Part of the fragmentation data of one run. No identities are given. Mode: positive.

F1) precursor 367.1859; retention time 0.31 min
85.0248 16
109.0268 13
115.0543 11
127.0388 33
129.0184 10
130.0857 11
131.0346 14
134.0656 12
153.0135 12
157.0463 16
158.9757 16
160.0763 221
161.0796 18
167.0415 10
172.9387 13
185.0406 64
203.0516 268
204.0515 11
212.9233 11
217.9359 13
221.0594 20
237.0327 16
251.0646 10
261.0929 10
265.0206 18
271.0720 12
307.0666 20
322.1260 102
328.1860 13
331.0585 10
364.9169 15
365.0289 24
365.1052 999
367.1861 874

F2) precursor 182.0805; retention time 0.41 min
77.0028 51
85.0243 48
90.9487 48
91.0506 60
95.0479 55
95.9711 42
97.9679 270
103.9952 78
109.0275 76
112.9533 150
113.9669 189
115.9774 125
116.9392 48
119.0491 85
120.9762 78
123.0431 166
127.0417 69
127.9809 65
131.9742 161
136.0766 604
140.9623 58
141.0240 78
141.9581 251
147.0445 226
148.0448 58
148.9777 37
157.9757 92
158.0137 46
158.9691 51
159.9700 999
165.0559 429
166.0562 67
170.0491 69
175.9836 111
177.9735 81
182.0786 851

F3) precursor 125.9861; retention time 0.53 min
78.9831 53
84.9590 999
102.9692 125
109.0020 93
120.9807 53
125.9901 61

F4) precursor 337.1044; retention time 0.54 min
88.9515 41
151.0433 49
176.9956 46
178.9314 87
191.0489 46
194.9464 51
229.0792 89
253.0240 49
258.9076 65
269.0391 49
275.1038 32
276.9047 54
294.8669 46
294.9186 162
297.0847 62
304.9232 68
309.0531 46
309.9041 68
310.0364 43
312.9352 84
313.9403 92
317.0592 46
324.8894 57
335.0688 76
335.1120 60
335.1607 92
337.1076 999

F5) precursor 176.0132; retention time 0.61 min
106.9927 489
125.0016 510
133.9912 319
135.9975 446
147.0427 446
150.0006 914
156.9564 467
158.0007 382
158.0787 404
160.0768 999
176.0163 829

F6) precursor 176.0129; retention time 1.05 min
116.9721 167
125.0039 212
128.0629 363
138.9580 348
142.9858 394
144.9806 379
146.0367 379
151.0140 363
152.9441 363
156.9605 999
158.0059 590
158.9671 606
160.0745 227
167.9902 363
173.1039 394
176.0154 893

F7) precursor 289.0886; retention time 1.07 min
85.0269 108
86.0964 99
137.0271 135
143.1206 108
158.9962 103
159.0932 112
162.9836 85
164.0604 99
170.0455 162
174.8976 90
186.1699 126
187.0332 99
187.0562 117
187.0817 95
201.0885 126
203.0620 103
205.9460 103
211.0205 117
213.0543 122
216.9356 95
217.0042 85
229.0831 625
229.9607 85
242.0482 117
243.0538 99
245.0445 158
251.0673 625
266.1874 117
267.0032 112
269.0662 175
269.0958 103
271.0223 180
275.0817 301
276.0667 149
285.0137 171
289.0899 999

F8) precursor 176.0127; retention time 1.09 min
103.0755 357
116.9879 713
117.0354 571
124.9991 690
129.9745 405
132.0071 571
134.9396 547
137.0252 500
149.0612 452
156.9585 666
158.0060 999
159.0060 523
172.0313 523

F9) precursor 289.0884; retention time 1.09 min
84.0805 45
99.0490 85
146.0126 85
167.0146 67
168.9223 82
173.1296 45
176.0119 55
183.0164 60
183.0835 47
185.1642 55
188.9309 52
189.0449 67
192.9996 114
213.0344 52
218.0313 52
229.0857 196
237.0290 65
243.0483 303
244.0471 70
246.9034 55
251.0774 181
254.7760 55
257.0408 89
257.0804 85
259.0629 57
264.9084 52
266.0715 119
266.9135 85
267.0268 72
269.0796 85
269.9095 52
271.0797 70
276.0722 85
278.9825 107
283.0139 57
289.0901 999

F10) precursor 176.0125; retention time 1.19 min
78.9932 209
119.0456 209
125.0059 252
140.9614 121
143.0163 209
145.0352 176
150.0116 285
156.9590 966
158.0007 999
158.1332 220
165.9884 209
170.9605 176
172.0475 307

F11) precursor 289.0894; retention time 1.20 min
99.0462 123
124.9897 69
127.0408 104
144.0658 81
161.0341 104
161.0939 100
169.0912 62
171.1101 73
189.0050 81
191.9239 62
194.9846 112
202.0985 158
211.0180 104
213.0533 77
213.1669 162
229.0841 413
237.0640 69
238.8819 100
238.9107 77
243.0442 174
244.0513 158
251.0667 478
254.1471 85
255.8938 120
264.9125 177
266.1313 135
269.0284 89
269.0792 100
273.0789 85
274.0730 81
281.7480 150
282.9166 77
285.0104 166
285.0536 162
285.0847 73
289.0900 999

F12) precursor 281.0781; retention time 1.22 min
136.0735 81
181.0434 81
181.9719 124
184.0296 105
191.0367 97
200.0683 170
204.0528 89
210.9684 85
211.9205 116
229.1021 139
237.0278 128
257.9732 81
263.9084 50
264.1060 74
278.9099 89
279.1012 108
281.0783 999

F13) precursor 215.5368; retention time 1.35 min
86.9532 61
105.0305 98
129.9821 84
140.9912 165
143.0094 78
145.9961 78
147.0418 104
150.0995 70
153.0178 148
158.9718 162
158.9943 107
161.0373 93
162.0271 156
168.0368 49
171.0248 579
172.0158 116
172.9975 70
173.0125 61
176.9935 116
177.1274 61
180.0234 96
183.0316 185
184.0595 78
185.0677 64
186.9698 67
192.0481 999
192.9965 165
193.0562 72
194.0429 232
201.0096 55
204.0513 139
209.0546 70
211.2011 52
213.0483 52

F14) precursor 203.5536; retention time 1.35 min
77.9556 174
83.0867 117
95.0848 183
109.0652 155
115.1326 103
115.9630 127
128.0224 164
131.9717 136
132.9591 127
144.9649 150
148.0355 113
158.9939 94
159.0381 131
162.9687 103
177.0027 113
178.0476 94
182.0452 169
186.0290 150
187.0568 145
188.0365 136
188.0721 671
191.0580 999
192.0502 258
193.0336 281
194.0695 136
195.0750 89
200.9525 113
201.0721 117
202.0431 150

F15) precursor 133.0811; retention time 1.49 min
79.0523 49
86.0945 47
89.0388 62
89.0747 72
89.1037 114
91.0527 47
106.0411 62
112.0737 158
113.9633 92
114.0342 57
115.0850 57
117.0306 101
117.0665 69
120.0057 126
121.0603 69
131.0681 67
133.0805 999

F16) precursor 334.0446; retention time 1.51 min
95.0490 48
98.9759 44
105.0323 999
106.0349 70
107.0379 29
131.0456 24
143.0007 28
149.0591 106
154.0644 30
158.9917 43
160.9907 27
177.0064 56
177.0556 44
193.0859 23
197.0106 47
204.1328 25
206.9817 30
215.0047 26
215.0278 88
233.0672 38
248.9892 33
249.9990 29
251.0515 56
269.0678 23
285.0033 56
289.0897 23
292.9483 22
297.0587 280
298.0636 84
299.0624 22
309.0134 39
309.0605 22
315.0706 27
322.8436 25
332.1217 31
334.0444 46

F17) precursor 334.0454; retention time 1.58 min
95.0532 26
105.0326 999
106.0361 64
107.0364 16
110.0712 19
111.0067 16
146.9991 22
147.0294 24
149.0605 102
156.9918 18
158.9952 41
174.9870 21
175.9873 18
186.0324 19
193.0032 29
197.0106 61
201.0947 22
215.0234 68
224.9891 18
229.0878 43
232.9937 16
248.9879 36
250.0032 18
263.0227 29
267.0048 58
269.0549 19
279.0483 77
285.0175 57
287.3522 20
297.0616 107
298.0672 21
309.0175 20
315.0538 18
327.0389 32
332.2005 21
334.0477 38

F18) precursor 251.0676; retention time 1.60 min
98.9750 83
105.0253 55
109.0295 134
129.1000 102
138.9859 97
145.1591 102
158.9935 88
161.0865 162
167.0305 55
170.9991 97
179.1148 65
189.0109 120
191.0175 171
192.0331 65
193.0429 88
205.0716 97
207.0130 134
216.9212 83
216.9403 130
219.0191 208
219.0697 143
222.9644 153
224.0904 116
227.0019 116
227.9826 125
228.1756 190
234.9081 106
234.9369 102
234.9607 240
238.0663 222
240.0732 148
248.8013 88
248.9319 69
249.0004 65
251.0665 999

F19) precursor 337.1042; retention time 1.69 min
98.9706 40
120.0793 45
136.0675 49
147.0024 40
168.0736 43
169.0470 29
170.0801 38
177.0161 52
177.0579 118
186.0500 49
205.1066 66
227.0806 31
229.0848 35
234.9482 38
242.1004 29
258.0938 33
273.0204 31
275.9830 45
280.1158 36
284.0984 42
285.0610 33
289.0776 36
293.0590 40
294.0707 38
294.9204 144
295.9438 36
296.9007 31
304.0311 52
305.0697 43
315.0734 29
327.0820 31
333.1035 59
335.0020 33
335.0787 55
335.1310 35
337.1035 999

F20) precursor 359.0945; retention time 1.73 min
85.0289 102
111.0431 119
112.9926 119
116.0668 70
123.0442 68
127.0363 64
136.9998 68
143.0058 68
153.0168 313
182.0204 94
182.9946 68
187.0763 68
198.1323 81
203.0233 198
219.0169 175
237.0244 228
245.0150 68
254.0456 145
255.0399 79
264.0580 138
271.0626 202
291.0470 75
293.0886 66
299.0133 77
305.0623 70
309.0600 166
318.0330 70
318.0676 279
319.0449 79
323.0704 83
327.0066 72
327.0739 581
336.0805 999
338.7876 87
343.9935 66
345.0346 72

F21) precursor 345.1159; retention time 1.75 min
81.0307 213
109.0631 91
129.9856 67
131.0328 76
133.0990 94
137.0263 67
164.0432 67
177.0272 64
177.0516 85
185.1276 64
187.1114 70
189.9709 79
193.0490 82
211.0666 70
216.9788 58
219.2408 61
227.0972 79
243.1169 73
243.1672 118
244.1703 61
246.9019 125
249.0541 67
251.0674 97
259.9771 58
271.0287 61
271.0911 70
273.1538 64
283.1489 73
290.9955 61
301.0829 100
312.0170 85
320.1469 73
328.1041 76
335.0315 58
343.0739 115
345.1119 999

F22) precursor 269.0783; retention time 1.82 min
116.9863 87
119.0533 103
133.0613 240
134.9435 70
134.9956 133
135.1201 83
142.9611 80
143.0602 67
144.0619 63
145.0278 73
147.0416 110
151.0733 63
152.9861 80
161.0116 70
161.0580 283
162.0637 156
177.0526 143
185.0119 73
186.0656 93
193.0038 87
193.0880 120
206.0530 113
216.9724 67
218.0356 103
219.0170 70
228.0504 110
228.9848 73
239.0063 67
240.0394 123
249.1333 83
251.0629 83
255.0346 87
255.0708 73
256.0755 83
258.0582 999
262.0407 73

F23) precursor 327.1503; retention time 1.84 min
85.0307 174
93.0613 143
94.0726 143
105.0678 201
109.0966 143
123.1135 513
143.0321 328
149.0634 322
155.0894 201
159.1176 349
161.0441 153
163.0775 238
167.0713 428
167.1414 143
177.0331 143
177.0591 211
205.1200 999
206.1208 259
213.0527 254
217.0503 322
217.1589 196
223.1318 994
225.0908 270
229.0836 238
230.0922 270
239.0708 418
253.1058 196
271.0937 672
272.1004 238
285.1124 481
286.0736 264
294.1037 285
297.1116 523
303.0522 222
310.1452 159
325.0360 196

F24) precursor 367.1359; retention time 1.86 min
82.0670 116
91.0515 112
125.0917 96
127.0009 100
130.0716 150
143.0884 116
147.0403 85
152.1166 100
160.0970 374
177.0561 158
203.0402 93
207.0661 347
208.0632 150
242.0410 93
247.0704 96
260.9911 100
263.1315 463
273.0356 89
277.0665 85
280.0100 96
282.9109 85
303.1028 104
304.1512 85
320.1626 158
321.1487 89
322.0593 108
325.0841 123
330.0714 174
331.9721 104
334.0469 120
335.0627 135
337.0885 177
348.0574 120
364.9755 93
365.1355 262
367.1313 999

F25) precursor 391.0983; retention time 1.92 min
85.0264 147
122.0329 104
163.0342 72
167.0512 68
171.0361 65
183.0297 80
189.1274 80
191.0448 68
195.0220 75
216.0416 70
218.0977 80
236.0945 63
237.0388 82
255.0362 109
260.2001 82
265.0783 68
272.0658 68
273.0775 251
297.9881 72
314.0280 75
315.1124 63
316.0923 89
317.0731 70
318.0711 121
327.0435 70
332.1686 65
338.7416 63
347.0454 234
348.0734 164
349.1340 217
359.0356 72
365.0468 130
374.2480 80
375.7048 63
377.1601 70
391.0970 999

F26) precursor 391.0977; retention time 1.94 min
104.0503 94
122.0317 105
153.0153 119
161.0154 97
165.0582 119
165.0918 131
175.0390 114
176.0437 79
177.0557 139
201.0239 162
206.9927 153
227.0283 82
239.1061 128
244.0198 79
246.0476 290
246.1229 165
257.1250 111
259.1075 88
270.0065 94
273.0723 167
285.0877 79
286.0655 97
298.0709 79
307.0555 99
311.0279 85
318.0710 199
329.0451 105
348.0464 82
349.1394 145
360.1804 108
366.9815 119
375.0422 91
378.0469 94
383.1165 111
389.1696 153
391.0981 999

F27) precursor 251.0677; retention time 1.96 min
81.0321 25
87.0081 28
118.0672 20
120.0812 414
121.0577 17
121.0842 59
144.0557 16
145.9451 16
146.0610 78
147.0632 18
149.0589 17
166.0885 27
170.9550 21
172.9693 16
178.0331 19
185.0551 20
188.0715 144
189.0793 19
192.0608 22
196.0605 18
206.0811 999
206.1941 18
207.0872 44
220.1268 20
222.0462 26
228.9967 16
229.0762 24
229.9990 23
232.0518 26
234.0728 101
234.9511 31
235.0163 23
235.0391 48
235.0805 20
249.1377 17
251.0693 199

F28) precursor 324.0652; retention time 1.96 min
105.0441 26
129.0135 29
134.0648 29
151.0376 31
152.0158 100
160.0071 27
161.0487 41
177.0600 26
177.0906 24
188.0835 26
189.0587 32
191.0676 26
194.0314 31
195.0225 28
206.0302 26
221.0389 258
223.0348 26
229.0833 54
244.0370 34
257.0745 32
260.9710 33
263.9081 58
271.0913 36
278.0572 38
278.9011 33
281.0791 97
282.0766 39
285.1198 29
291.1009 32
297.1070 58
299.0922 60
305.0573 29
307.8669 39
321.6717 29
322.0656 35
324.0656 999

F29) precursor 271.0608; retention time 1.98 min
116.0032 112
118.0637 200
120.0793 424
134.0119 92
146.0583 118
151.0489 105
152.0395 204
162.0894 105
166.0838 250
167.0358 99
172.0827 227
176.0706 85
188.0726 151
202.0375 82
202.0847 253
204.0198 89
206.0809 999
207.0982 135
220.0620 207
223.0460 85
226.0870 125
226.9733 99
228.0333 118
229.0872 158
230.0831 184
233.0221 82
237.9844 99
240.0577 575
241.0595 82
246.0491 197
246.2307 99
249.0637 187
253.0914 309
256.1324 378
268.0462 92
271.0646 378

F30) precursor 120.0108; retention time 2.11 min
96.9826 92
96.9968 360
115.0064 88
120.0094 999

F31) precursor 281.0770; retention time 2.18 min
85.0277 468
86.0562 723
95.0844 659
114.0949 425
121.0253 468
121.1025 404
145.0254 510
156.9486 340
159.0300 595
177.0520 999
178.0556 574
187.0372 446
191.0179 531
192.1352 383
213.0496 340
229.9151 574
230.0345 383
230.9314 383
233.0087 361
237.0266 510
244.9227 510
247.2419 234
253.0596 659
255.1020 255
258.0312 319
259.0999 638
260.0251 468
265.0779 574
265.2098 702
270.9291 361

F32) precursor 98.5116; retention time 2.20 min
86.9957 999
88.0141 333
95.0099 611
96.0123 592

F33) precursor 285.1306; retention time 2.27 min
98.9755 74
110.9739 51
121.0266 40
122.0333 60
154.0995 106
162.9820 83
176.0450 88
188.0276 57
189.0090 57
196.0542 54
205.0217 80
215.0070 97
217.0341 66
220.9633 60
223.0929 46
227.0191 66
229.0722 137
234.9456 60
235.0701 71
248.9718 83
249.1475 74
279.9212 74
283.2823 49
285.1306 999

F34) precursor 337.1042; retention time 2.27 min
86.0955 43
93.0481 58
104.0558 63
147.0440 35
158.9934 47
161.0570 35
163.0317 63
174.0290 60
177.0174 34
177.0520 37
202.0400 34
207.0140 61
219.0087 37
231.0140 28
232.8567 30
234.9320 41
235.0828 56
236.9992 41
237.0260 61
241.0746 84
243.0160 35
244.9947 41
254.0447 34
258.0768 52
271.1135 30
275.0714 58
278.8993 45
281.0957 37
294.1656 52
294.9220 41
296.0717 39
301.0488 30
312.9102 30
313.9338 50
321.0971 84
337.1063 999

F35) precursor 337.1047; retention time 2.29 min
83.0831 54
98.9750 49
121.0168 37
136.9960 37
143.1172 47
161.0634 44
175.0103 60
177.0235 40
177.0513 104
186.0260 41
192.1335 41
205.0280 35
207.0472 41
212.0434 52
217.9970 34
229.0932 66
229.1201 43
249.1004 35
253.0708 35
258.1393 34
259.0855 32
260.0702 49
273.0694 37
280.0915 35
294.9224 57
296.0728 61
299.9260 31
303.0544 35
306.1075 35
306.9285 44
310.9453 32
312.0878 34
312.9378 37
315.1073 32
319.0439 34
337.1044 999

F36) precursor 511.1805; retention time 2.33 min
121.0288 188
123.0255 49
127.0370 48
135.1212 56
170.0975 36
177.0046 34
177.0570 84
181.0518 41
182.0607 36
182.0831 62
207.0658 62
213.1165 37
217.0586 36
223.0968 999
224.0984 66
241.1063 70
251.0653 124
252.0765 46
254.0983 42
266.0806 52
267.0247 38
269.0793 35
270.0436 43
272.0123 42
281.0787 206
285.1394 76
299.0913 100
325.1277 47
368.1469 76
385.1477 195
386.1549 137
430.8919 35
446.8809 49
486.1483 34
489.0291 76
492.2208 38

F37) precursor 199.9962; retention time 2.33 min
99.0410 50
102.9689 105
116.9604 147
152.9502 92
152.9954 101
158.0011 67
170.9636 92
174.9718 201
175.9689 67
176.0169 252
176.9841 411
177.0403 88
188.1191 84
194.9900 143
195.9824 84
196.9861 185
199.9950 999

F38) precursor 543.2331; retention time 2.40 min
95.0096 75
119.0429 39
145.0277 58
146.0538 39
160.0739 156
163.0360 52
172.9455 40
177.0551 342
189.0040 42
202.0381 42
202.0900 47
205.1371 83
262.9822 40
270.9189 46
286.0827 38
325.2819 44
336.1270 38
348.0410 46
362.8261 52
367.1974 42
371.1970 39
380.3671 39
432.4794 46
442.4993 46
480.1659 43
491.1009 51
493.5103 44
498.4945 114
498.9849 58
507.5000 317
508.0017 91
510.0086 99
510.5079 55
518.9993 113
526.0195 50
543.2343 999

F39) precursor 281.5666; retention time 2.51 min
97.1067 84
109.0275 110
133.0154 84
133.0529 84
145.0254 154
149.0630 202
161.0017 84
177.0164 141
177.0553 999
178.0591 141
179.0225 110
185.0128 92
188.9923 114
197.0152 92
198.9703 119
201.0059 84
207.0441 114
211.0583 119
212.2024 114
219.0028 106
220.1391 242
223.0920 141
237.0265 418
243.0216 119
243.0648 141
248.1295 101
252.0461 101
252.9954 84
255.0540 92
260.9670 167
261.0318 194
261.0628 123
262.0301 84
263.0685 180
270.0617 260
275.0538 92

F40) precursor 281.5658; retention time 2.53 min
93.0689 158
114.9633 105
116.9877 105
140.9911 115
141.0203 120
145.0306 244
150.9667 124
160.1082 120
174.0036 124
175.0305 258
177.0578 999
181.0666 134
183.0301 105
190.9802 110
198.9747 143
203.0272 110
205.0780 158
213.0349 110
214.8343 143
216.9781 110
218.0356 124
219.0179 177
234.9929 177
237.0261 115
251.0774 115
252.0535 220
253.9576 124
259.0570 143
260.0961 110
261.0530 401
262.0376 134
263.0571 239
270.0595 555
271.0626 120
276.9817 110
279.0354 139

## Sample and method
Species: Citrus sinensis
Acquired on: maXis 4G
Preparation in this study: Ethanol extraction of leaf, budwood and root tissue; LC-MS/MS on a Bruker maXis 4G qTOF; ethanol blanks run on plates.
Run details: setting: orchard grove; genotype: rootstock 897 (Cleo x Flying Dragon Trifoliate); material: Budwood; disease rating: 4.5; strain: Ruby Red scion; extract: ethanol; health: Sick
Data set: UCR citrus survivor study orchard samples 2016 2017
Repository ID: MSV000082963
